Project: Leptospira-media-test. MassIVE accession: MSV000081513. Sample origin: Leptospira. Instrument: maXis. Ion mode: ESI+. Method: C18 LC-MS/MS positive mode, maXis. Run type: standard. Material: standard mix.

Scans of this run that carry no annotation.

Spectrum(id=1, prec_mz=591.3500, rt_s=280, ms2=[(105.0654,46),(233.1345,153),(278.1907,999),(279.1916,192)])

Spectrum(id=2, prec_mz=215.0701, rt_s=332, ms2=[(56.9614,89),(103.0031,97),(121.0148,108),(139.0265,117),(184.1119,999),(185.1168,159),(196.1119,86),(204.0669,96),(212.1086,999),(213.1128,169)])

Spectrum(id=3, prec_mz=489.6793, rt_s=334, ms2=[(268.0984,241),(314.0877,212),(319.0989,112),(328.1032,453),(333.1146,309),(334.1020,73),(342.1185,999),(343.1214,99),(388.1080,66),(489.6794,87)])

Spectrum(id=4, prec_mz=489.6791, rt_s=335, ms2=[(268.0976,306),(314.0881,272),(319.0995,148),(328.1030,543),(333.1150,298),(334.1019,81),(342.1191,999),(343.1223,121),(388.1078,87),(489.6778,79)])

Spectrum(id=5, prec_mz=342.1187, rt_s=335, ms2=[(212.1088,82),(268.0984,999),(269.1013,181),(286.1091,86),(298.0788,82),(314.0887,150),(316.0883,235),(328.1021,143),(334.0983,340),(342.1186,116)])

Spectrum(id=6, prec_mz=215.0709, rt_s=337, ms2=[(56.9636,83),(84.9563,91),(90.9006,102),(162.0925,85),(184.1128,895),(185.1178,112),(196.1092,94),(212.1077,999),(213.1133,160)])

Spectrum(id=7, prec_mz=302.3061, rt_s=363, ms2=[(106.0840,94),(258.2778,40),(284.2973,169),(302.3076,999)])

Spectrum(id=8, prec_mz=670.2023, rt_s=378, ms2=[(116.0524,64),(172.1162,129),(283.2710,69),(466.1151,999),(467.1152,247),(468.1092,547),(469.1093,138),(470.0970,59),(622.0298,408),(623.0393,69)])

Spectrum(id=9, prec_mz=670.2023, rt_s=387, ms2=[(172.1128,127),(281.0404,52),(311.3043,55),(464.1150,58),(466.1151,999),(467.1167,304),(468.1064,514),(469.1121,56),(470.1022,83),(622.0280,379)])

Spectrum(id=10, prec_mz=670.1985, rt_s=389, ms2=[(116.0500,81),(172.1174,80),(173.1164,88),(311.2969,65),(466.1115,999),(467.1162,240),(468.1031,459),(469.1052,107),(622.0283,497),(623.0192,92)])

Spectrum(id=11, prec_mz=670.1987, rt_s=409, ms2=[(116.0517,81),(172.1151,193),(283.2686,64),(311.2979,74),(464.1143,110),(466.1132,999),(467.1171,220),(468.1087,758),(470.1016,124),(622.0291,189)])

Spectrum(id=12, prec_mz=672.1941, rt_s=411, ms2=[(116.0525,117),(128.1391,97),(172.1151,185),(283.2651,39),(311.2995,39),(466.1107,999),(467.1150,269),(468.1102,710),(469.1093,201),(470.1049,180)])

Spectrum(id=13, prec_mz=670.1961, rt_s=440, ms2=[(116.0521,87),(128.1410,114),(172.1151,168),(464.1136,174),(466.1115,999),(467.1149,243),(468.1090,643),(469.1083,128),(470.1019,76),(622.0338,120)])

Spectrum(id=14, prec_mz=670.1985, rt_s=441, ms2=[(116.0506,99),(172.1148,167),(311.2983,77),(464.1128,170),(466.1125,999),(467.1129,261),(468.1088,452),(469.1098,81),(470.1042,75),(622.0270,141)])

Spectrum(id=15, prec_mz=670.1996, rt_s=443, ms2=[(172.1130,77),(283.2661,55),(311.2916,66),(464.1128,171),(466.1112,999),(467.1146,289),(468.1102,479),(469.1125,137),(470.1132,69),(622.0338,141)])

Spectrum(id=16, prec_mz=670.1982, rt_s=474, ms2=[(116.0508,99),(172.1150,130),(311.2909,51),(464.1145,323),(465.1179,51),(466.1118,999),(467.1133,293),(468.1070,535),(469.1087,107),(470.0982,37)])

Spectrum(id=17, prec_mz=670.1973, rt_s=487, ms2=[(116.0515,71),(172.1159,187),(283.2642,60),(311.3005,98),(464.1124,600),(465.1176,154),(466.1126,999),(467.1173,278),(468.1071,593),(469.1130,115)])

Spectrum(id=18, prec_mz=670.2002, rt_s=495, ms2=[(116.0520,80),(172.1133,91),(464.1135,718),(465.1139,219),(466.0239,40),(466.1126,999),(467.1145,250),(468.1080,531),(469.1115,82),(470.1039,51)])

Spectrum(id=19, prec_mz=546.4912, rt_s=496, ms2=[(528.4771,246),(543.3909,461),(546.4894,999)])

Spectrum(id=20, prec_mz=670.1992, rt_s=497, ms2=[(116.0516,52),(128.1398,35),(172.1165,151),(281.0425,43),(464.1117,685),(465.1164,237),(466.1103,999),(467.1160,233),(468.1084,390),(469.1182,54)])

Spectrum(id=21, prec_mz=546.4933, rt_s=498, ms2=[(529.4863,252),(543.3936,361),(544.3831,293),(546.4861,999)])

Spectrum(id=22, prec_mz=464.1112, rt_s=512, ms2=[(116.0505,144),(128.1429,282),(140.1428,210),(172.1080,167),(279.0468,185),(345.1170,128),(464.1124,999)])

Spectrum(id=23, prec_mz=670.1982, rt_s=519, ms2=[(116.0522,72),(172.1146,58),(283.2689,42),(464.1125,430),(465.1145,127),(466.1099,999),(467.1112,159),(468.1084,538),(469.1109,42),(470.1078,42)])

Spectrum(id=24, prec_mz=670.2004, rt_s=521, ms2=[(116.0509,34),(172.1171,111),(311.2982,61),(462.1090,31),(464.1139,376),(465.1086,101),(466.1123,999),(467.1119,222),(468.1091,420),(469.1054,58)])

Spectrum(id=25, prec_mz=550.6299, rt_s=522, ms2=[(298.3491,21),(550.6294,999)])

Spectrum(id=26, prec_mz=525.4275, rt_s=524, ms2=[(270.3164,44),(271.1315,165),(439.3208,60),(507.4176,696),(508.4216,324),(509.3937,156),(510.4012,73),(522.5986,535),(523.6017,272),(525.4263,999)])

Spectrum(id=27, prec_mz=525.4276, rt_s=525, ms2=[(171.0161,96),(271.1279,171),(439.3199,201),(507.4151,755),(508.4202,461),(509.4106,234),(510.4005,85),(522.6017,572),(523.6003,283),(525.4259,999)])

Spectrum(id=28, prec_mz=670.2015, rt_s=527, ms2=[(116.0525,109),(128.1423,78),(172.1159,99),(464.1129,388),(465.1121,93),(466.1137,999),(467.1157,251),(468.1092,576),(469.1107,117),(667.4066,53)])

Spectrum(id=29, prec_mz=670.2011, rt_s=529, ms2=[(116.0510,98),(117.0889,42),(128.1455,42),(172.1174,144),(464.1122,377),(465.1060,85),(466.1118,999),(467.1130,235),(468.1075,464),(469.1154,44)])

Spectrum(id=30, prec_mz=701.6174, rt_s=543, ms2=[(131.0837,53),(355.2996,89),(384.3284,999),(385.3304,272),(401.3551,513),(402.3570,139),(665.5977,358),(666.6011,156),(699.4723,105),(699.9802,109)])

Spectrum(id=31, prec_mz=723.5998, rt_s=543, ms2=[(283.2721,11),(723.6017,999)])

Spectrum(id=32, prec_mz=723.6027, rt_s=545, ms2=[(283.2606,10),(721.4828,11),(723.6016,999)])

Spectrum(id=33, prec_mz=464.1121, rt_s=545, ms2=[(116.0524,354),(128.1411,249),(140.1450,203),(172.1165,229),(205.0134,142),(227.0419,147),(279.0411,300),(343.1017,113),(345.1141,269),(464.1145,999)])

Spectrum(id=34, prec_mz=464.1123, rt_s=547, ms2=[(116.0510,157),(128.1416,243),(140.1439,176),(172.1168,261),(205.0075,146),(225.0269,114),(227.0409,120),(279.0419,259),(345.1151,196),(464.1107,999)])

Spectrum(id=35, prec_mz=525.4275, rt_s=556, ms2=[(153.0061,37),(171.0140,49),(271.1322,132),(507.4183,663),(508.4177,340),(509.4082,155),(510.3974,44),(522.5998,655),(523.6013,360),(525.4295,999)])

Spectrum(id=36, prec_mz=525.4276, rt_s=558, ms2=[(271.1248,77),(439.3165,117),(507.4177,840),(508.4219,320),(509.4007,183),(510.4016,65),(522.4545,41),(522.5970,806),(523.6031,365),(525.4291,999)])

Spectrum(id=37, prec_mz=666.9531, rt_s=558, ms2=[(87.0421,40),(136.0569,41),(172.1158,90),(311.2932,80),(462.1173,58),(464.1110,999),(465.1168,314),(466.1114,911),(467.1156,141),(468.1121,59)])

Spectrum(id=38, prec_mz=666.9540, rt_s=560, ms2=[(116.0504,97),(128.1403,69),(172.1152,62),(283.2632,85),(462.1188,72),(464.1138,943),(465.1157,255),(466.1129,999),(467.1129,202),(468.1098,116)])

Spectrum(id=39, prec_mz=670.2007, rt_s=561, ms2=[(116.0507,58),(128.1422,62),(172.1153,127),(464.1121,542),(465.1160,180),(466.1127,999),(467.1143,226),(468.1089,477),(469.1118,103),(470.1093,63)])

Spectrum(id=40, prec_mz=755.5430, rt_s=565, ms2=[(117.0877,760),(157.1049,622),(175.1308,890),(184.0763,709),(313.2058,550),(337.1067,774),(447.3038,579),(505.3244,622),(563.3758,999),(737.5037,984)])

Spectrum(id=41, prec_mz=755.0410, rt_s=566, ms2=[(117.0853,697),(157.1213,443),(186.1247,421),(389.2480,572),(447.2923,999),(621.4144,583)])

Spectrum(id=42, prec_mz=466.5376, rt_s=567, ms2=[(116.0507,107),(128.1394,50),(140.1401,26),(172.1174,72),(205.0083,40),(245.0569,52),(279.0397,71),(345.1123,54),(464.1146,199),(466.5353,999)])

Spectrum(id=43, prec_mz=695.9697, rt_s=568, ms2=[(87.0424,999),(117.0878,824),(200.1200,868),(203.1274,727),(417.2570,929),(533.3342,736),(591.3719,938),(649.4168,692),(693.6161,701)])

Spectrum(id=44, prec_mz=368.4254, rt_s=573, ms2=[(161.1311,54),(324.3273,114),(368.4272,999)])

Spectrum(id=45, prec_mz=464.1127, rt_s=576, ms2=[(116.0533,388),(128.1416,348),(140.1426,156),(172.1141,328),(243.0359,95),(245.0516,94),(279.0413,330),(345.1143,175),(462.1150,103),(464.1124,999)])

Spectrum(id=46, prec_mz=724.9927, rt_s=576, ms2=[(87.0423,999),(101.0991,733),(157.1214,806),(175.1345,879),(341.1933,733),(417.2491,666),(453.3650,659),(475.2895,965),(533.3287,559),(649.4078,619)])

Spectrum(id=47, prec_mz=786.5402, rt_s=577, ms2=[(117.0908,127),(157.1018,63),(184.0737,963),(389.2495,89),(505.3331,101),(563.3787,61),(605.5524,78),(621.4272,61),(679.4662,92),(786.5376,999)])

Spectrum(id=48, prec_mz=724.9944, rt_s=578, ms2=[(87.0426,999),(99.0795,370),(117.0913,337),(157.1246,392),(337.1121,344),(417.2501,389),(475.2895,600),(591.3743,434),(704.9706,286),(707.4453,424)])

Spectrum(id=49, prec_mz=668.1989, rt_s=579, ms2=[(116.0536,27),(128.1423,27),(172.1150,48),(279.0395,30),(462.1173,48),(464.1113,999),(465.1148,266),(466.1121,544),(467.1137,127),(468.1088,109)])

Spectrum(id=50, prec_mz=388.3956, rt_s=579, ms2=[(91.0514,256),(116.9659,51),(149.0217,84),(296.3326,742),(297.3366,154),(388.3956,999)])

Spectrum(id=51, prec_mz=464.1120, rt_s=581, ms2=[(116.0509,167),(128.1427,156),(140.1456,81),(172.1160,145),(205.0061,114),(243.0381,74),(279.0421,242),(345.1124,121),(462.1208,90),(464.1123,999)])

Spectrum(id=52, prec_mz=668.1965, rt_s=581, ms2=[(128.1416,21),(172.1152,44),(279.0416,25),(462.1173,53),(464.1118,999),(465.1148,264),(466.1117,490),(467.1131,117),(468.1072,109)])

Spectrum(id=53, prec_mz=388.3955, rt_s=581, ms2=[(91.0516,313),(149.0223,107),(296.3334,633),(297.3363,168),(388.3952,999)])

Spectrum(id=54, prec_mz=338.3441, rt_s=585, ms2=[(83.0829,792),(86.0583,497),(97.0999,819),(111.0773,973),(128.1062,735),(135.1158,999),(139.1121,563),(149.1301,489),(153.1294,546),(338.3410,845)])

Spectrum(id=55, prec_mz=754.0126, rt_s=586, ms2=[(87.0415,640),(117.0882,467),(157.1219,441),(203.1301,597),(417.2466,999),(475.2897,631),(591.3702,995),(649.4157,601),(750.5105,463),(751.5136,445)])

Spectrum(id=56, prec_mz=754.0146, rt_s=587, ms2=[(87.0410,791),(117.0904,550),(157.1256,578),(175.1349,495),(203.1285,661),(359.2097,486),(475.2877,934),(533.3317,999),(650.4054,481),(751.5145,721)])

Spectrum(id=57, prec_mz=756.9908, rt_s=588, ms2=[(184.0756,59),(200.1238,48),(229.1480,45),(417.2483,101),(475.2886,73),(591.3727,96),(733.4868,55),(733.9962,51),(755.4542,150),(756.9905,999)])

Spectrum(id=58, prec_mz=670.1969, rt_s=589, ms2=[(116.0515,41),(172.1156,62),(279.0423,56),(464.1119,999),(465.1152,336),(466.1115,744),(467.1121,212),(468.1075,327),(469.1102,64),(470.1045,41)])

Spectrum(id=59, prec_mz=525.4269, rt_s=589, ms2=[(171.0133,57),(271.1290,127),(439.3183,94),(507.4174,574),(508.4201,220),(509.4088,155),(510.3937,72),(522.6002,999),(523.6050,593),(525.4292,919)])

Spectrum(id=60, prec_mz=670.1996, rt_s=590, ms2=[(116.0522,60),(128.1411,35),(172.1164,104),(464.1129,999),(465.1140,264),(466.1118,831),(467.1137,238),(468.1079,392),(469.1096,77),(470.1032,56)])

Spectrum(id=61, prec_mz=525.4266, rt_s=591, ms2=[(171.0154,55),(270.3123,59),(271.1309,151),(439.3202,53),(507.4155,651),(508.4205,288),(509.4033,218),(522.5989,999),(523.6025,564),(525.4285,902)])

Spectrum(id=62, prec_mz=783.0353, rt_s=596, ms2=[(87.0424,724),(115.0740,681),(175.1339,936),(319.2185,538),(475.2916,999),(533.3280,847),(534.3334,495),(591.3741,593),(649.4122,593),(762.5018,550)])

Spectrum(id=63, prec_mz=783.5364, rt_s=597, ms2=[(87.0398,828),(117.0884,454),(184.0736,999),(200.1223,414),(203.1293,374),(417.2440,364),(533.3277,387),(591.3718,481),(649.4113,506),(707.4615,342)])

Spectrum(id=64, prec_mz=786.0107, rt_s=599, ms2=[(87.0428,122),(184.0726,511),(417.2472,84),(466.1182,71),(475.2878,141),(591.3723,125),(707.4597,87),(763.0093,69),(766.4972,83),(786.0178,999)])

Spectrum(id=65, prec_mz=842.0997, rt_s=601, ms2=[(117.0909,994),(157.1088,494),(175.1350,999),(186.1250,469),(447.3081,540),(505.3315,570),(563.3739,636),(621.4207,656),(679.4577,626),(795.5437,616)])

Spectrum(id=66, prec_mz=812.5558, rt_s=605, ms2=[(87.0398,999),(115.0729,788),(157.1256,788),(175.1385,542),(417.2515,560),(475.2851,577),(533.3210,754),(591.3732,874),(649.4105,525),(707.4495,646)])

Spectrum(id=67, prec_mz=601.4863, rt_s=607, ms2=[(194.9967,230),(197.0119,414),(198.9954,179),(213.0078,379),(214.9861,180),(229.0009,501),(247.0147,187),(267.0916,145),(281.1069,149),(601.4854,999)])

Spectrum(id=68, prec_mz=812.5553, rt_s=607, ms2=[(87.0424,999),(115.0722,286),(175.1357,448),(200.1215,310),(417.2459,470),(418.2570,265),(475.2852,677),(533.3386,503),(591.3777,286),(649.4094,312)])

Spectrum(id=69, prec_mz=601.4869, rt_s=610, ms2=[(194.9966,204),(197.0120,597),(198.9914,250),(213.0068,673),(214.9867,306),(229.0021,562),(247.0118,336),(267.0886,177),(281.1062,223),(601.4877,999)])

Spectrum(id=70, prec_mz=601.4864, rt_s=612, ms2=[(179.0015,171),(194.9977,250),(197.0131,469),(198.0114,194),(213.0083,501),(229.0027,528),(247.0135,217),(267.0905,246),(281.1087,212),(601.4874,999)])

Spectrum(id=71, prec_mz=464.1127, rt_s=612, ms2=[(109.0994,95),(116.0497,244),(128.1419,254),(140.1445,143),(172.1172,232),(227.0419,129),(245.0561,86),(279.0437,133),(345.1116,166),(464.1118,999)])

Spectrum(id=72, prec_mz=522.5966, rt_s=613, ms2=[(171.0149,34),(270.3079,41),(271.1343,77),(439.3180,42),(507.4169,360),(508.4215,98),(509.3954,104),(520.5769,31),(522.5987,999)])

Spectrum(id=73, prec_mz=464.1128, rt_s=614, ms2=[(116.0514,238),(128.1431,245),(172.1154,139),(205.0064,111),(226.0351,65),(279.0411,287),(281.0416,84),(298.1189,71),(345.1098,89),(464.1109,999)])

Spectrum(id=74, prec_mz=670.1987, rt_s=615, ms2=[(116.0526,63),(172.1147,75),(464.1115,710),(465.1149,177),(466.1126,999),(467.1133,272),(468.1099,385),(469.1090,90),(470.1046,54),(667.3975,50)])

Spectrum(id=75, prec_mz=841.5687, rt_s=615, ms2=[(87.0410,999),(175.1320,731),(200.1204,483),(417.2482,623),(475.2914,858),(533.3292,962),(591.3736,687),(649.4081,919),(707.4509,879),(823.5282,480)])

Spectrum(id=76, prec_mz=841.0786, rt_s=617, ms2=[(87.0428,999),(117.0901,549),(157.1211,622),(175.1326,390),(417.2497,390),(475.2868,562),(533.3297,622),(591.3845,475),(649.4138,599),(707.4594,535)])

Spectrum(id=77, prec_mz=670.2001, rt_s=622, ms2=[(128.1407,50),(172.1144,117),(464.1119,743),(465.1125,191),(466.1115,999),(467.1129,330),(468.1086,536),(469.1080,87),(470.1045,59),(667.4008,73)])

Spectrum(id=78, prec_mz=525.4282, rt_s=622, ms2=[(271.1353,93),(439.3205,64),(507.4194,549),(508.3767,53),(508.4182,269),(509.3991,102),(522.5976,999),(523.5343,75),(523.6004,568),(525.4264,776)])

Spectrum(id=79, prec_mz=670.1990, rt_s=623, ms2=[(116.0504,61),(172.1150,158),(464.1122,814),(465.1138,232),(466.1116,999),(467.1161,304),(468.1082,467),(469.1087,91),(470.1072,51),(667.4035,67)])

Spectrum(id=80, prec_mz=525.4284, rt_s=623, ms2=[(171.0123,64),(271.1258,90),(439.3143,72),(507.4143,507),(508.4233,172),(509.4132,103),(510.3871,50),(522.5984,999),(523.5992,423),(525.4282,652)])

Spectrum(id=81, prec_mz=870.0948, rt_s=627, ms2=[(87.0409,684),(157.1246,580),(175.1352,987),(200.1182,649),(417.2465,999),(475.2879,672),(533.3257,868),(591.3785,653),(707.4488,819),(765.4962,738)])

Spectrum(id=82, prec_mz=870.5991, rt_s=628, ms2=[(87.0410,953),(99.0793,854),(117.0895,999),(157.1201,957),(417.2513,591),(475.2886,884),(533.3306,843),(591.3746,671),(649.4125,862),(765.4967,515)])

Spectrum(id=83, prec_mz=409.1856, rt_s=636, ms2=[(116.0514,430),(117.0533,59),(172.1153,999),(173.1188,149),(174.1105,58),(204.0883,463),(205.0887,71),(206.0805,67)])

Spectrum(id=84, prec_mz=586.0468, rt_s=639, ms2=[(255.2310,53),(331.9525,95),(393.9707,93),(413.9848,59),(455.9779,74),(558.0175,999),(559.0192,99),(586.0471,496)])

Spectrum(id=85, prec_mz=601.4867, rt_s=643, ms2=[(194.9967,192),(197.0106,445),(198.9909,143),(213.0062,475),(214.9887,151),(229.0026,462),(247.0125,225),(267.0904,193),(281.1064,207),(601.4871,999)])

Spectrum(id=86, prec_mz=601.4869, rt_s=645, ms2=[(194.9966,244),(197.0127,470),(198.9927,207),(213.0066,348),(214.9859,197),(229.0029,438),(247.0143,233),(267.0922,238),(283.0846,152),(601.4854,999)])

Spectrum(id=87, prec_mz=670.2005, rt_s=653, ms2=[(116.0513,62),(172.1166,90),(464.1110,757),(465.1146,212),(466.1122,999),(467.1131,270),(468.1084,443),(469.1106,81),(470.1045,58),(667.4012,75)])

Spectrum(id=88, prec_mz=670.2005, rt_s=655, ms2=[(116.0507,67),(172.1151,113),(464.1132,773),(465.1165,235),(466.1120,999),(467.1148,298),(468.1070,536),(469.1129,102),(470.1057,60),(667.4038,79)])

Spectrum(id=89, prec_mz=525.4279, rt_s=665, ms2=[(271.1327,147),(507.4151,464),(508.4193,156),(509.4022,175),(522.5110,55),(522.5969,999),(523.6028,607),(525.4276,675)])

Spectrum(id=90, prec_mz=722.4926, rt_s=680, ms2=[(495.2661,736),(496.2701,253),(551.3291,919),(552.3336,356),(607.3922,999),(608.3939,405),(663.4532,743),(664.4582,342),(685.4346,586),(686.4415,147)])

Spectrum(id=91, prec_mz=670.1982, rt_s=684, ms2=[(116.0518,67),(128.1425,67),(172.1148,143),(464.1111,958),(465.1152,284),(466.1115,999),(467.1148,355),(468.1087,539),(469.1115,119),(667.4068,75)])

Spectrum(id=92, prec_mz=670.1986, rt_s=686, ms2=[(116.0507,57),(172.1160,115),(464.1122,785),(465.1150,168),(466.1114,999),(467.1135,261),(468.1086,465),(469.1123,94),(470.1079,54),(667.4001,109)])

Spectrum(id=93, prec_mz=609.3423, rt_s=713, ms2=[(172.1169,53),(239.0953,62),(607.3290,60),(607.4943,72),(609.3408,999)])

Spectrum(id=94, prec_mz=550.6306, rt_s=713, ms2=[(296.3348,22),(550.6294,999)])

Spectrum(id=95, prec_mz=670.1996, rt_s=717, ms2=[(116.0520,60),(172.1138,118),(464.1118,999),(465.1132,278),(466.1109,937),(467.1132,294),(468.1077,431),(469.1112,111),(470.1075,58),(667.4059,143)])

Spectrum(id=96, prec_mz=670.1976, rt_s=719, ms2=[(116.0504,77),(172.1143,80),(464.1127,790),(465.1162,301),(466.1117,999),(467.1150,214),(468.1077,439),(469.1108,74),(667.4080,151),(668.4059,65)])
